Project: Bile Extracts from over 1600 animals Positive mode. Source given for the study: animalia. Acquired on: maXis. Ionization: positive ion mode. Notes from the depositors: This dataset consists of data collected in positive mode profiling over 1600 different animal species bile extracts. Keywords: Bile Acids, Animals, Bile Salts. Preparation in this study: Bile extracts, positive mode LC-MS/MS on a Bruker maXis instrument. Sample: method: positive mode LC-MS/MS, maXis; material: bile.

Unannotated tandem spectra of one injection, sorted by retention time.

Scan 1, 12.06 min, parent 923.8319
135.0031 4
158.9630 12
200.9581 12
216.9157 5
226.9081 9
226.9528 100
227.9571 4
228.9523 4
243.9405 20
270.9786 6
294.9321 12
311.9353 14
312.0377 8
330.0049 4
336.9272 6
362.8916 11
362.9234 19
378.9188 4
379.8686 4
379.9162 5
382.9884 5
405.9563 4
430.8419 4
430.9149 13
431.9242 5
447.9100 18
448.9107 4
472.7652 4
472.8829 5
498.8788 5
515.8965 7
517.9076 4
566.8979 4
634.8892 5
688.6184 4
841.2011 4

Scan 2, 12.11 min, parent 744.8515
158.9615 27
184.0746 8
200.9048 5
200.9497 100
201.9600 6
216.9209 8
226.9518 55
243.9426 5
265.9633 7
268.9364 9
270.9757 29
271.9815 6
294.8720 5
294.9472 8
310.9760 5
311.9277 5
336.9239 71
336.9847 8
337.9330 7
362.8979 5
362.9340 13
378.8664 5
400.9173 6
404.9166 16
405.9102 6
430.9033 11
448.9308 5
472.8398 5
472.9026 19
474.9319 5
514.8828 5
515.8943 13
541.8885 5

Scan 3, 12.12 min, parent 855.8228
134.9992 6
158.9608 6
200.9552 13
216.9285 5
226.8762 5
226.9501 100
227.9531 10
243.9428 21
244.9728 5
294.9216 8
311.8283 5
311.9264 9
362.9272 30
365.9531 5
378.8581 6
379.0927 5
379.9115 18
420.8672 5
430.8749 6
430.9135 22
446.9055 9
447.8162 7
447.9028 28
498.8990 16
513.5868 5
515.8884 16
566.8719 7
582.8248 7
583.8536 6
583.8892 9
703.8647 5
853.0961 10
853.1535 37
853.5533 5
853.8873 6
854.1599 37

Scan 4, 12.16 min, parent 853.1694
158.9709 10
159.9733 6
174.9389 8
200.9496 17
226.9519 100
227.8975 5
242.9115 5
243.8864 8
243.9371 23
244.9564 5
245.9035 5
294.9485 15
310.9138 10
311.9152 9
353.9303 5
362.8889 6
362.9276 23
378.9088 8
379.9157 15
420.8844 5
430.9057 8
447.9222 14
498.8919 5
514.8359 7
583.8665 5
648.9257 5
670.6190 5
853.1688 38

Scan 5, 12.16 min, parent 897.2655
107.9733 6
158.9658 18
162.0405 7
200.9518 46
216.9212 33
218.9223 7
226.9519 100
236.9207 5
285.9292 6
294.9109 6
336.9294 15
352.9039 20
353.9082 16
354.8979 7
362.9213 19
404.9286 8
420.8764 21
421.7981 5
421.9077 10
423.9089 8
430.9203 14
464.8863 7
467.9316 6
488.8749 10
489.8878 6
540.8768 8
558.8846 5
561.1298 6
608.8814 6
625.8198 5
750.8095 6

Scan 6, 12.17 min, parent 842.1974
158.9653 4
200.9522 4
226.9516 26
227.9511 3
294.9351 4
336.9266 3
362.8967 2
362.9328 6
430.8906 3
838.0089 2
838.1963 56
839.0547 7
839.1924 100
840.1971 81
842.1910 24

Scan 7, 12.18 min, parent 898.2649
158.9594 23
200.9249 10
200.9509 45
216.9253 18
218.9202 14
226.9486 100
227.9501 8
289.9113 7
294.9353 12
336.9233 14
352.8492 6
352.8961 23
353.9072 10
354.8619 6
355.8757 5
362.8774 6
362.9184 18
363.9261 5
404.8912 6
420.8661 17
421.8980 6
422.8801 13
430.9040 14
472.9010 6
488.7468 6
488.8715 13
489.8757 7
494.2715 5
514.8796 6
540.8904 6
556.8828 8
557.8715 10
566.8826 5
624.8675 10
837.2027 8
838.2272 5

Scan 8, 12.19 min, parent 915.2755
97.0715 3
98.0697 2
100.1113 3
101.0020 2
101.0278 2
101.0690 100
102.0755 6
158.9661 10
200.9534 13
226.9505 24
243.9364 4
286.9912 6
294.9463 4
300.8976 2
305.0036 2
310.9249 4
336.9174 5
368.8915 5
378.9142 5
430.8818 3
436.8441 2
439.8068 2
515.0018 2
582.8951 3
662.5807 2
776.8159 3
782.4069 2
787.5664 3

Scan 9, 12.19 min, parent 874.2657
134.9977 5
146.9810 5
158.9653 26
167.0595 7
184.0805 6
200.9489 26
226.9498 100
227.0492 6
228.9518 9
239.0964 7
258.9051 7
269.0092 8
270.9761 8
294.9413 13
326.9041 8
331.9128 6
336.9345 14
352.8822 8
352.9209 5
355.0551 9
362.8963 15
362.9175 14
396.8744 6
404.9116 8
410.9927 5
430.9039 22
472.8809 11
498.9183 6
507.2437 6
540.8954 5
544.2543 7
566.8693 8
625.5530 5

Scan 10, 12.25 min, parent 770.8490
158.9630 14
226.9507 100
227.9533 4
294.9356 5
362.9250 18
430.9103 10
498.8984 3

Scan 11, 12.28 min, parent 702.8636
158.9640 20
226.9510 100
227.9548 4
294.9361 3
362.9238 11
430.9135 4

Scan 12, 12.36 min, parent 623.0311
125.9928 6
200.9501 5
245.9415 6
269.9330 5
274.9242 8
280.9002 10
282.8913 7
287.9439 6
289.9374 9
290.9297 7
291.9352 7
292.9251 6
331.9581 14
333.9460 6
349.9688 6
351.9543 13
353.9543 14
373.9627 5
393.9640 26
395.9535 7
413.9474 8
413.9784 19
415.9617 17
455.9232 5
455.9859 22
457.9806 6
475.9923 31
477.9124 5
477.9856 41
539.8891 8
540.0093 100
540.9981 16
557.9210 7
558.0181 49
559.0039 5
623.0323 85

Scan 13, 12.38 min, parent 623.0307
125.9942 5
204.9762 5
245.9398 7
247.9207 6
267.9424 5
269.9348 4
287.9486 11
288.9282 5
289.9461 8
290.9137 4
291.9424 4
311.9470 5
331.9568 10
332.9406 7
333.9557 8
349.9596 5
351.9567 10
353.9563 6
354.9348 5
371.9686 7
373.9649 7
393.9671 36
395.9617 4
413.9718 21
415.9746 16
455.9927 23
457.9863 9
475.9950 26
477.8829 5
477.9920 46
478.9825 6
540.0034 100
541.0096 16
557.9360 8
558.0102 40
623.0338 90

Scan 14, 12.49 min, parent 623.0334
125.9872 4
204.9763 4
269.9384 6
287.9513 4
289.9435 6
290.9203 3
291.9348 5
309.9503 4
329.9566 3
331.9518 10
333.9494 5
349.9659 4
351.9549 8
352.9437 3
353.9574 5
373.9615 3
393.9738 26
395.9675 4
413.9728 16
414.9605 3
415.9734 16
416.9580 4
455.9848 24
457.9851 6
475.9940 18
477.9230 5
477.9868 42
478.9828 6
540.0049 100
541.0053 12
558.0184 39
559.0258 4
623.0339 91

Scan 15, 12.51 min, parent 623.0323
125.9909 4
206.9735 3
245.9338 3
247.9354 4
248.9787 3
269.9349 4
274.9302 5
287.9429 4
289.9481 6
291.9388 4
309.9522 6
331.9517 15
333.9493 4
349.9560 4
351.9594 10
352.9460 6
353.9575 4
373.9615 7
391.9673 5
393.9692 22
395.9666 4
413.9786 18
415.9687 14
455.9874 22
457.9803 9
475.9974 25
476.9840 4
477.9890 37
478.9823 7
494.0071 5
540.0052 100
541.0078 11
558.0161 33
559.0252 4
602.0211 4
623.0317 94

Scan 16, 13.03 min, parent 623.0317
125.9922 5
204.9770 3
248.9835 4
269.9381 4
287.9500 6
289.9441 8
290.9252 6
329.9551 4
331.9525 14
333.9504 4
351.9627 10
352.9493 4
353.9556 5
373.9601 6
393.9698 23
395.9713 4
411.9826 3
413.9785 17
415.9731 15
416.9549 3
455.9885 21
457.9868 7
475.9920 26
477.9897 42
478.9911 4
540.0057 100
541.0114 12
558.0176 32
559.0247 4
623.0334 91

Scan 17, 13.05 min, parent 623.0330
125.9907 6
269.9379 4
274.9328 3
287.9456 5
289.9447 8
290.9254 5
291.9415 4
309.9512 4
311.9420 4
329.9563 4
331.9536 14
333.9465 4
349.9675 4
351.9611 9
353.9557 6
354.9427 3
371.9688 3
373.9625 4
391.9749 4
393.9716 22
395.9661 4
413.9775 16
414.9601 3
415.9746 14
455.9872 20
457.9820 7
475.9922 20
477.9894 37
478.9922 5
496.0036 4
540.0070 100
541.0057 12
558.0179 33
559.0148 5
623.0323 87

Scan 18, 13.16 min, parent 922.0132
233.0972 5
301.0841 5
301.1414 19
302.1535 5
305.2369 4
483.9656 4
615.8104 5
643.9744 5
644.0350 5
790.0015 7
922.0040 100

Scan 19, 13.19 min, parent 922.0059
296.1501 4
301.1407 14
302.1521 5
644.0031 6
677.9714 7
922.0111 100

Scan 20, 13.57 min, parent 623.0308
204.9736 4
245.9354 3
287.9483 5
289.9388 8
290.9257 5
291.9353 4
309.9562 4
311.9485 4
329.9592 4
331.9552 12
333.9461 5
349.9634 4
351.9600 10
352.9445 4
353.9565 5
373.9653 4
393.9704 27
395.9647 4
413.9766 17
415.9718 17
416.9588 4
455.9858 22
457.9861 8
475.9924 24
477.9903 39
478.9836 7
540.0055 100
541.0052 13
558.0167 34
559.0191 4
623.0332 90

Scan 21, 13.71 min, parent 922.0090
299.1361 5
301.1006 6
301.1392 14
302.1562 9
922.0123 100

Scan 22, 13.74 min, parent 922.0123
301.1381 24
622.0228 7
644.0086 6
789.9835 6
922.0092 100
